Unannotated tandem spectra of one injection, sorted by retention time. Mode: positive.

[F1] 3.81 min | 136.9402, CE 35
```text
- (65.0101, 28)
- (82.9081, 26)
- (119.0355, 100)
```

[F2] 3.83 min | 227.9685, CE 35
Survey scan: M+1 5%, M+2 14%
```text
- (65.8913, 83)
- (140.8326, 85)
- (178.1012, 88)
- (178.9958, 87)
- (227.9699, 100)
```

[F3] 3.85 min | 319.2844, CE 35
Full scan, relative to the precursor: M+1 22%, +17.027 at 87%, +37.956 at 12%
```text
- (59.0494, 39)
- (72.0998, 23)
- (112.8960, 100)
- (143.1828, 26)
- (152.0572, 47)
- (172.0487, 24)
- (244.0430, 26)
- (276.2247, 27)
```

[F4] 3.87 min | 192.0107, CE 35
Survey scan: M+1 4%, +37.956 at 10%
```text
- (51.5031, 85)
- (55.4517, 93)
- (61.3440, 80)
- (66.9645, 80)
- (70.1317, 100)
- (98.7180, 90)
- (101.5837, 84)
- (186.7261, 85)
```

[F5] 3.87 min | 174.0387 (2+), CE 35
```text
- (64.4317, 14)
- (78.5668, 15)
- (78.9224, 14)
- (90.0581, 14)
- (90.8662, 14)
- (101.3310, 14)
- (105.4195, 16)
- (174.0393, 100)
- (184.5005, 14)
- (329.9355, 15)
```

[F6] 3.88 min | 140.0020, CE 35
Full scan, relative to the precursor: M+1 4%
```text
- (69.0339, 100)
- (85.9781, 94)
- (121.8581, 76)
```

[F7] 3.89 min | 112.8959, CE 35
```text
- (77.9015, 41)
- (77.9263, 44)
- (112.8961, 100)
```

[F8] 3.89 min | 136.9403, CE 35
```text
- (119.0357, 100)
```

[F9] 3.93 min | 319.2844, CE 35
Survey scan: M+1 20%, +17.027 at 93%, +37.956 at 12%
```text
- (59.0494, 23)
- (100.1070, 18)
- (110.0566, 19)
- (112.8964, 100)
- (152.0568, 28)
- (233.1295, 22)
```

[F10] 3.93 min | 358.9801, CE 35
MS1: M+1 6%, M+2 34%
```text
- (59.9905, 18)
- (73.8788, 9)
- (75.8937, 9)
- (88.0221, 57)
- (116.0534, 100)
- (125.0286, 10)
- (155.1404, 9)
- (220.9136, 11)
- (229.9736, 14)
- (358.9821, 51)
```

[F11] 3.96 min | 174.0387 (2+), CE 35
```text
- (68.3065, 23)
- (78.7467, 23)
- (108.5924, 22)
- (139.3668, 24)
- (157.1492, 24)
- (157.8435, 26)
- (174.0394, 100)
- (180.9109, 23)
- (205.3005, 24)
- (256.5405, 23)
```

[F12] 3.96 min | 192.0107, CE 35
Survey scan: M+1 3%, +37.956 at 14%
```text
- (57.1170, 46)
- (73.2173, 42)
- (78.2844, 41)
- (91.0546, 100)
- (115.0033, 45)
- (118.0793, 48)
- (121.4593, 55)
```

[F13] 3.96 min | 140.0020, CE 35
```text
- (55.5307, 57)
- (66.4055, 56)
- (67.9409, 55)
- (69.0338, 100)
- (72.3495, 52)
- (94.1230, 49)
- (101.4749, 57)
- (127.3586, 50)
```

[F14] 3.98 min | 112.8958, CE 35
```text
- (64.9752, 30)
- (69.0966, 28)
- (98.0243, 31)
- (102.0365, 30)
- (102.1410, 26)
- (112.8960, 100)
```

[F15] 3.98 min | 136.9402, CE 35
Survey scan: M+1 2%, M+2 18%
```text
- (81.0700, 38)
- (119.0358, 100)
- (126.0599, 34)
- (131.1766, 31)
```

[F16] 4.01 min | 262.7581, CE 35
```text
- (59.0494, 21)
- (64.9373, 7)
- (107.1468, 6)
- (112.8963, 100)
- (114.8935, 47)
```

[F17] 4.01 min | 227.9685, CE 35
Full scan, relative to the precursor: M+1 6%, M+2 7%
```text
- (72.0230, 76)
- (75.8868, 80)
- (80.0892, 68)
- (119.1182, 82)
- (127.0667, 100)
```

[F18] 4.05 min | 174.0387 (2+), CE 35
```text
- (57.3201, 86)
- (59.1230, 86)
- (62.1302, 83)
- (70.7444, 89)
- (76.0124, 98)
- (78.2123, 90)
- (88.5073, 82)
- (105.9294, 91)
- (135.1674, 100)
- (138.3121, 93)
```

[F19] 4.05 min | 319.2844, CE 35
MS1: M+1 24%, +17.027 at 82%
```text
- (59.0493, 18)
- (60.9396, 16)
- (69.9226, 18)
- (112.8965, 100)
- (133.1300, 16)
- (149.8201, 17)
- (194.1184, 16)
- (258.1497, 19)
- (261.9059, 17)
```

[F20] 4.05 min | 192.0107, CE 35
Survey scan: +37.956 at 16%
```text
- (149.9730, 73)
- (149.9801, 100)
- (150.0013, 64)
- (150.0084, 67)
```

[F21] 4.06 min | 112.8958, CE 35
```text
- (59.0457, 42)
- (112.8961, 100)
```

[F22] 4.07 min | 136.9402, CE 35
```text
- (56.0859, 47)
- (69.8784, 45)
- (81.0702, 50)
- (81.8679, 54)
- (119.0356, 100)
```

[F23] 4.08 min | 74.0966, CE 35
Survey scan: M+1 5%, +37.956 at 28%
```text
- (59.0051, 9)
- (74.0969, 100)
```

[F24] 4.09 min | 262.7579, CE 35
```text
- (59.0494, 19)
- (75.9052, 7)
- (112.8963, 100)
- (114.8936, 47)
- (167.9286, 6)
- (179.7865, 6)
- (181.7903, 6)
- (206.9505, 7)
- (210.7512, 6)
- (220.1705, 6)
```

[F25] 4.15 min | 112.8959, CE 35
```text
- (95.0242, 42)
- (112.8960, 100)
```

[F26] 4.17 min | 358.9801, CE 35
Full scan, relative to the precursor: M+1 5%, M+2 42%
```text
- (88.0220, 40)
- (116.0534, 100)
- (149.9928, 10)
- (149.9997, 13)
- (229.9739, 17)
- (271.2895, 8)
- (333.8238, 8)
- (344.8906, 8)
- (358.9812, 41)
```

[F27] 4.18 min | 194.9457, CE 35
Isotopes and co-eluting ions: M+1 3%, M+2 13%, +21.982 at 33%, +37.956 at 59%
```text
- (124.0248, 85)
- (125.9911, 84)
- (139.9347, 85)
- (139.9694, 100)
- (167.0215, 93)
```

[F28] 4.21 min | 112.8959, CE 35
```text
- (107.1226, 42)
- (112.8961, 100)
```

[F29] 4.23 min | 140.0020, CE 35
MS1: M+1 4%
```text
- (63.0459, 87)
- (76.0689, 100)
- (85.8723, 87)
```

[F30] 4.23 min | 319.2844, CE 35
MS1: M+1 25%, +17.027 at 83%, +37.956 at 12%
```text
- (59.0495, 37)
- (67.9177, 23)
- (77.8747, 22)
- (99.0320, 20)
- (112.8964, 100)
- (126.9252, 22)
- (201.9854, 24)
- (229.8125, 25)
- (248.2103, 22)
```

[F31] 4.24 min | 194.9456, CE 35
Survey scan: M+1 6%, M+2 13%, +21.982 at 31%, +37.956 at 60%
```text
- (57.0022, 75)
- (71.9521, 100)
- (86.0859, 68)
- (101.8713, 79)
```

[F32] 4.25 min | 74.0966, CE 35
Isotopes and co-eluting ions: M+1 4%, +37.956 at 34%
```text
- (51.6868, 8)
- (59.6126, 9)
- (74.0969, 100)
```

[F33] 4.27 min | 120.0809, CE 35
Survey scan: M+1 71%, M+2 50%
```text
- (75.0939, 22)
- (79.9883, 26)
- (103.0545, 73)
- (113.0692, 24)
- (120.0812, 100)
```

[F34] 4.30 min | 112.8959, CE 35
```text
- (50.0278, 43)
- (67.0625, 39)
- (90.9223, 48)
- (95.0245, 79)
- (112.8960, 100)
```

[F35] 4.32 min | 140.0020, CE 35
```text
- (52.6728, 96)
- (57.0716, 78)
- (80.6953, 82)
- (82.4399, 100)
- (94.5206, 96)
- (100.9691, 100)
- (106.5105, 99)
- (120.1330, 79)
- (124.2113, 86)
- (130.6536, 96)
```

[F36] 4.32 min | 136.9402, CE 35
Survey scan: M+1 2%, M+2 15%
```text
- (55.0844, 38)
- (81.0702, 54)
- (92.0248, 38)
- (119.0357, 100)
```

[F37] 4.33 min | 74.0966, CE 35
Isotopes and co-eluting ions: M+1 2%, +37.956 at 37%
```text
- (50.3337, 8)
- (57.3563, 9)
- (67.0665, 9)
- (71.8946, 8)
- (74.0969, 100)
```

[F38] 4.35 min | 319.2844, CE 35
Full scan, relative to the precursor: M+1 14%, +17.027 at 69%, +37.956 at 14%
```text
- (59.0493, 23)
- (62.8865, 16)
- (106.9654, 17)
- (112.8964, 100)
- (120.9248, 18)
- (143.8259, 18)
- (156.1367, 17)
- (302.0555, 16)
```

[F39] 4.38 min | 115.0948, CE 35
```text
- (85.9715, 14)
- (115.0951, 100)
```

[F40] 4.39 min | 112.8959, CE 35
```text
- (59.0426, 34)
- (98.0427, 37)
- (107.8713, 36)
- (112.8960, 100)
```

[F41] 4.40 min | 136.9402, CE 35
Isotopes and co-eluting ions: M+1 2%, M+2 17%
```text
- (55.0100, 36)
- (81.0701, 39)
- (91.0080, 34)
- (102.8847, 31)
- (119.0355, 100)
- (120.0386, 41)
```

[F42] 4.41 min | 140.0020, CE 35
```text
- (52.5949, 100)
- (58.3224, 81)
- (60.3281, 84)
- (66.1874, 76)
- (67.1430, 78)
- (71.1418, 87)
- (86.8596, 89)
- (91.9520, 86)
- (108.2812, 95)
- (113.9944, 86)
```

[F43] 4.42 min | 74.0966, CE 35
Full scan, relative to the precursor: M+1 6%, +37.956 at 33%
```text
- (64.4151, 8)
- (74.0968, 100)
```

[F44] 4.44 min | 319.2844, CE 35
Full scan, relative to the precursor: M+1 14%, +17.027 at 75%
```text
- (55.0040, 16)
- (91.9417, 16)
- (102.0375, 15)
- (112.8962, 100)
- (134.1650, 16)
- (170.0496, 16)
```

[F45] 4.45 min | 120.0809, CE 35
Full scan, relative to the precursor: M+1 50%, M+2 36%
```text
- (76.9008, 16)
- (77.0389, 17)
- (91.0548, 21)
- (94.8974, 18)
- (95.0495, 17)
- (103.0545, 57)
- (120.0812, 100)
```

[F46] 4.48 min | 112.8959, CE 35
```text
- (66.9291, 54)
- (112.8961, 100)
```

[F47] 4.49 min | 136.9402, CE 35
```text
- (92.0244, 40)
- (119.0355, 100)
- (120.8351, 35)
```

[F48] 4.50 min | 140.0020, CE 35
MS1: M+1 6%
```text
- (52.2294, 98)
- (57.9124, 77)
- (69.1309, 86)
- (69.3820, 79)
- (81.3607, 81)
- (84.0971, 80)
- (90.9643, 100)
- (114.2188, 99)
- (114.5747, 91)
- (133.7796, 86)
```

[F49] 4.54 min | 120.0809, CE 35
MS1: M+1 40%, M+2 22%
```text
- (50.1075, 14)
- (94.2279, 15)
- (95.0494, 23)
- (103.0548, 93)
- (108.6195, 17)
- (109.3335, 15)
- (114.2806, 20)
- (120.0815, 100)
```

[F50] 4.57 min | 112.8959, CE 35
```text
- (74.0875, 27)
- (83.0188, 25)
- (90.0620, 27)
- (92.0197, 31)
- (112.8960, 100)
```

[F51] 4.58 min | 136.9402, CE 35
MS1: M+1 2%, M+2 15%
```text
- (67.0292, 43)
- (109.9384, 42)
- (119.0356, 100)
```

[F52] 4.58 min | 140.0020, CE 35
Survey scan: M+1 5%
```text
- (73.9471, 100)
- (79.9952, 93)
- (96.0299, 92)
- (112.8908, 94)
```

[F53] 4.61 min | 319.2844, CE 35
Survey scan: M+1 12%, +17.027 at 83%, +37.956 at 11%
```text
- (57.0702, 12)
- (79.0012, 14)
- (103.9584, 12)
- (112.8961, 100)
- (229.0006, 15)
- (302.6762, 13)
- (316.1026, 13)
```

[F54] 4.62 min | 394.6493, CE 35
```text
- (57.0702, 11)
- (108.0269, 9)
- (112.8962, 100)
- (114.8934, 23)
- (175.9079, 9)
- (182.9574, 9)
- (310.3534, 9)
- (328.7337, 9)
- (377.2640, 66)
- (378.2671, 15)
```

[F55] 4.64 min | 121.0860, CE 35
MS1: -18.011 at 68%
```text
- (55.8957, 81)
- (57.0531, 66)
- (80.0499, 77)
- (81.0392, 75)
- (99.9658, 73)
- (110.0677, 77)
- (121.0840, 100)
```

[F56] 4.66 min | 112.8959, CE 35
```text
- (70.8986, 34)
- (112.8961, 100)
```

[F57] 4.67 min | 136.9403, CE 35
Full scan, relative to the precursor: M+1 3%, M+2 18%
```text
- (81.0701, 32)
- (98.9227, 27)
- (107.8960, 26)
- (119.0357, 100)
```

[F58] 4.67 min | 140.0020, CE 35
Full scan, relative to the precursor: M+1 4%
```text
- (53.2576, 82)
- (61.1120, 79)
- (62.1750, 94)
- (64.3989, 79)
- (65.8403, 85)
- (75.4581, 82)
- (78.9157, 89)
- (84.0171, 88)
- (119.0525, 100)
```

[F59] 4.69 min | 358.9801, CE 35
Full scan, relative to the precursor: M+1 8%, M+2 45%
```text
- (88.0221, 47)
- (112.8964, 13)
- (114.0918, 14)
- (116.0534, 100)
- (122.9936, 8)
- (134.1052, 10)
- (229.9735, 16)
- (253.1932, 8)
- (349.9569, 8)
- (358.9812, 49)
```

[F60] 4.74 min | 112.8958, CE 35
```text
- (88.0000, 30)
- (105.9768, 33)
- (112.8960, 100)
```

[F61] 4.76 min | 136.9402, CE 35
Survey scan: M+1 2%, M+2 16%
```text
- (60.9434, 27)
- (95.0860, 27)
- (119.0355, 100)
- (120.0388, 39)
```

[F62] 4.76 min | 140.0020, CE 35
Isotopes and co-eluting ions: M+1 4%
```text
- (50.5677, 55)
- (54.1126, 59)
- (64.5934, 70)
- (69.0339, 100)
- (74.3890, 60)
- (74.4956, 61)
- (75.7411, 62)
- (80.1460, 55)
- (93.9879, 55)
- (112.0204, 61)
```

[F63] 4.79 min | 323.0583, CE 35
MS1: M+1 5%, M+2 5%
```text
- (63.0431, 21)
- (87.8999, 19)
- (89.0600, 33)
- (112.8962, 100)
- (114.8934, 82)
- (206.8072, 19)
- (323.0599, 45)
```

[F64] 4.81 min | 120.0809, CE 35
```text
- (63.2855, 50)
- (65.4000, 56)
- (68.0961, 57)
- (69.8479, 51)
- (74.3954, 59)
- (103.0546, 94)
- (120.0814, 100)
```

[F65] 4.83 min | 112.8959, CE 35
```text
- (85.9227, 32)
- (95.0243, 41)
- (97.0970, 37)
- (112.8961, 100)
```

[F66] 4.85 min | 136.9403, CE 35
```text
- (119.0359, 100)
```

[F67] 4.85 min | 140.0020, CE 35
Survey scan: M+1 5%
```text
- (65.1052, 72)
- (69.0337, 100)
- (93.4410, 66)
- (106.2536, 69)
- (133.1905, 70)
```

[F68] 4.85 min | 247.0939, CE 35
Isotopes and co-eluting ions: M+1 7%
```text
- (112.0481, 5)
- (112.8962, 39)
- (114.8935, 16)
- (136.0624, 100)
- (149.9955, 6)
- (150.0027, 6)
- (191.9948, 5)
- (220.7558, 5)
- (247.0954, 13)
```

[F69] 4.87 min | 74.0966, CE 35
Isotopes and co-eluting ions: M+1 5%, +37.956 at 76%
```text
- (58.9538, 10)
- (74.0968, 100)
```

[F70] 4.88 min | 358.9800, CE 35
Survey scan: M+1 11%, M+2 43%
```text
- (55.8968, 8)
- (59.9905, 13)
- (88.0219, 52)
- (116.0535, 100)
- (127.9812, 9)
- (132.8855, 8)
- (229.9737, 15)
- (252.7633, 9)
- (310.0393, 9)
- (358.9817, 54)
```

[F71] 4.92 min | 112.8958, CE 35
```text
- (71.0962, 46)
- (90.1237, 53)
- (110.9512, 42)
- (112.8962, 100)
```

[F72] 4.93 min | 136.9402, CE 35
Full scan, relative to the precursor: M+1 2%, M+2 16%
```text
- (56.9116, 39)
- (81.0702, 50)
- (119.0356, 100)
```

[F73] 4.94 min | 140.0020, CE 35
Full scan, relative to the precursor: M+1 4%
```text
- (51.2089, 83)
- (59.2516, 92)
- (63.3255, 81)
- (66.2449, 83)
- (70.2411, 100)
- (74.5270, 96)
- (85.2293, 84)
- (87.5621, 97)
- (97.1868, 97)
- (137.2688, 81)
```

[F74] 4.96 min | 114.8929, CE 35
```text
- (55.0545, 55)
- (69.0701, 79)
- (79.0545, 100)
- (96.0811, 44)
- (97.0651, 32)
- (114.8933, 28)
```

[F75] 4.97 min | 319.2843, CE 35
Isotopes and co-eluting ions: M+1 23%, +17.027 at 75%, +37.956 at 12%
```text
- (62.9061, 15)
- (109.1168, 16)
- (112.8963, 100)
- (149.9729, 19)
- (149.9794, 26)
- (149.9941, 20)
- (150.0013, 16)
- (150.0087, 17)
- (245.2007, 16)
- (316.7934, 16)
```

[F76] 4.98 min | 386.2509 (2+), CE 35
```text
- (52.4004, 7)
- (54.5690, 8)
- (56.4598, 7)
- (86.0969, 39)
- (255.9365, 8)
- (270.8587, 7)
- (386.2525, 100)
- (577.1495, 7)
- (700.3257, 7)
- (768.6731, 7)
```

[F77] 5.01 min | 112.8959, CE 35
```text
- (56.9519, 40)
- (74.0921, 53)
- (76.0029, 45)
- (95.0244, 75)
- (112.8960, 100)
```

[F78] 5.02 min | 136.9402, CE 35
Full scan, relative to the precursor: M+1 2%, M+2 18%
```text
- (81.0704, 31)
- (94.0405, 33)
- (110.0351, 35)
- (119.0355, 100)
```

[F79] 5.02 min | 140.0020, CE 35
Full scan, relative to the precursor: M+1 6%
```text
- (57.0526, 100)
- (58.8182, 90)
- (67.0746, 86)
- (73.2240, 88)
```

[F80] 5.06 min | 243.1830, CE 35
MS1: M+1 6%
```text
- (58.0654, 100)
- (62.0602, 46)
- (100.1123, 39)
- (102.0916, 82)
- (123.1175, 41)
- (136.0577, 38)
- (136.8531, 37)
- (145.0501, 38)
- (149.0150, 32)
```

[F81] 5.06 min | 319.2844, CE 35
```text
- (52.9219, 12)
- (59.0494, 19)
- (94.9299, 12)
- (100.8801, 12)
- (112.8964, 100)
- (253.0098, 13)
```

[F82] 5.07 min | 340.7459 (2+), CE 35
```text
- (58.0655, 81)
- (81.0702, 20)
- (112.8960, 23)
- (114.8931, 19)
- (123.1172, 29)
- (140.1441, 26)
- (202.1079, 26)
- (209.1655, 21)
- (322.2505, 22)
- (340.7472, 100)
```

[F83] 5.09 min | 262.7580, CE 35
```text
- (56.9215, 7)
- (59.0494, 25)
- (69.9349, 7)
- (70.0724, 8)
- (105.0426, 7)
- (109.0303, 8)
- (109.9674, 8)
- (112.8962, 100)
- (114.8936, 40)
- (220.2111, 8)
```

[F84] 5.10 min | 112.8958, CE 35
```text
- (75.9816, 46)
- (79.9523, 37)
- (94.9095, 42)
- (112.8961, 100)
```

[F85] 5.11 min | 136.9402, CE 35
```text
- (69.0633, 29)
- (70.9661, 32)
- (81.0702, 39)
- (95.0858, 36)
- (119.0355, 100)
```

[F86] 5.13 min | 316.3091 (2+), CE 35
```text
- (58.0655, 76)
- (140.1437, 16)
- (173.5477, 13)
- (215.8757, 6)
- (316.3101, 34)
- (436.4132, 7)
- (450.4303, 12)
- (492.4773, 100)
- (493.4802, 33)
- (494.8812, 7)
```

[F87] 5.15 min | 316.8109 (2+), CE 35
```text
- (58.0655, 75)
- (140.1438, 24)
- (149.9566, 9)
- (149.9707, 11)
- (149.9931, 9)
- (173.5362, 25)
- (316.8121, 21)
- (436.4138, 10)
- (492.4762, 100)
- (493.4788, 24)
```

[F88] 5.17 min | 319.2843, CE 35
```text
- (59.0495, 14)
- (112.8963, 100)
- (191.8353, 11)
- (193.1580, 11)
- (201.8130, 13)
```

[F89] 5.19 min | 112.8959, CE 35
```text
- (87.1184, 37)
- (112.8962, 100)
```

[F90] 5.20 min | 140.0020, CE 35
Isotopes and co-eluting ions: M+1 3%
```text
- (62.0043, 72)
- (63.9105, 74)
- (69.0336, 100)
- (73.0599, 72)
- (100.9629, 88)
- (102.0758, 96)
- (108.1081, 87)
```

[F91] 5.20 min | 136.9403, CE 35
```text
- (81.0702, 53)
- (100.0127, 36)
- (104.9218, 33)
- (119.0356, 100)
- (123.8607, 31)
```

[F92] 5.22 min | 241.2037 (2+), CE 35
```text
- (58.0655, 100)
- (81.0703, 24)
- (84.0813, 7)
- (98.9759, 9)
- (116.9865, 4)
- (123.1174, 24)
- (140.1440, 5)
- (241.2045, 29)
- (342.2651, 43)
- (343.2687, 6)
```

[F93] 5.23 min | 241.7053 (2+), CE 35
```text
- (58.0655, 100)
- (81.0704, 25)
- (84.0812, 9)
- (98.9759, 10)
- (123.1174, 24)
- (140.1440, 7)
- (173.5464, 4)
- (241.7062, 11)
- (342.2653, 43)
- (343.2688, 9)
```

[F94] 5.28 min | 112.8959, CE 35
```text
- (61.9270, 51)
- (96.0812, 57)
- (112.8963, 100)
```

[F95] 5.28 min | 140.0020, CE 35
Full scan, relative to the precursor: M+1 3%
```text
- (57.6404, 70)
- (62.5567, 72)
- (67.8349, 70)
- (69.0338, 100)
- (71.0280, 68)
- (78.6939, 60)
- (80.7785, 62)
- (126.7589, 68)
```

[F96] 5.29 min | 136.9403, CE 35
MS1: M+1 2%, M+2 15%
```text
- (54.0733, 66)
- (57.0702, 63)
- (119.0356, 100)
```

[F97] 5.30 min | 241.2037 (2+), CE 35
```text
- (58.0655, 100)
- (81.0702, 22)
- (98.9758, 52)
- (116.9863, 22)
- (123.1172, 18)
- (134.9967, 13)
- (140.0022, 17)
- (158.0130, 11)
- (241.2045, 31)
- (342.2657, 49)
```

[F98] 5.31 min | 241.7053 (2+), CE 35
```text
- (58.0655, 91)
- (81.0701, 25)
- (84.0811, 11)
- (98.9759, 100)
- (116.9864, 41)
- (123.1175, 14)
- (140.0027, 10)
- (142.1594, 10)
- (177.0075, 14)
- (342.2657, 32)
```

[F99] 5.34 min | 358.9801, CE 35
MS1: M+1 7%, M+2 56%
```text
- (88.0220, 45)
- (102.8865, 9)
- (112.8961, 13)
- (114.8934, 14)
- (116.0534, 100)
- (229.9738, 20)
- (266.8650, 10)
- (273.7018, 10)
- (355.1772, 10)
- (358.9817, 48)
```

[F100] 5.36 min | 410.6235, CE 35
```text
- (112.8962, 100)
- (114.8934, 26)
- (149.9751, 10)
- (149.9837, 11)
- (149.9989, 10)
- (220.8225, 8)
- (225.0605, 8)
- (262.7590, 14)
- (295.7102, 8)
- (306.0364, 8)
```

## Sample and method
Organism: Vibrio cholerae
Acquired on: Thermo Fusion Orbitrap
Study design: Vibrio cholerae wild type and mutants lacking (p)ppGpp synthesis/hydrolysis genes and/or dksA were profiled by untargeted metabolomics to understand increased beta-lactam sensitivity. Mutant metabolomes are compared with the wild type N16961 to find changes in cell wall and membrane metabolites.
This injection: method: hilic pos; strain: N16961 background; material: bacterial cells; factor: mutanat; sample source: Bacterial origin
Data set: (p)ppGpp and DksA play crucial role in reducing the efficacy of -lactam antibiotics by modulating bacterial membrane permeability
